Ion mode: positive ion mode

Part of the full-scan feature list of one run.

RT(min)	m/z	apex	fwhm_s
7.84	154.992	1.8e1	3
7.84	158.002	1.4e1	10
7.84	165.989	5.5e0	4
7.86	258.879	1.6e1	4
7.89	112.020	3.9e1	22
7.89	115.969	1.8e1	11
7.89	505.244	1.6e1	7
7.90	112.521	7.1e0	3
7.91	111.990	2.3e1	6
7.92	100.512	2.0e1	34
7.92	159.963	1.4e1	5
7.92	114.969	8.1e0	2
7.92	257.220	3.4e1	6
7.92	568.268	2.9e1	4
7.92	283.240	2.0e1	6
7.92	620.179	1.1e1	4
7.92	130.011	9.1e0	6
7.93	602.313	1.9e1	8
7.93	569.281	1.0e1	4
7.93	603.305	8.0e0	5
7.94	639.197	4.5e1	8
7.94	154.988	1.9e1	7
7.95	531.253	3.9e1	9
7.95	547.242	2.3e1	5
7.95	102.094	7.1e0	4
7.96	636.188	1.9e1	7
7.96	682.226	1.8e1	4
7.97	130.008	7.1e0	3
7.97	532.249	1.6e1	5
7.98	117.940	1.4e1	7
7.98	139.024	1.0e1	8
7.99	186.960	3.9e1	4
8.00	568.282	3.1e1	5
8.00	111.986	2.0e1	6
8.01	158.003	1.6e1	4
8.01	112.523	7.1e0	7
8.02	117.967	9.1e0	10
8.03	111.525	1.4e1	6
8.03	241.883	1.3e1	4
8.04	114.973	9.5e0	8
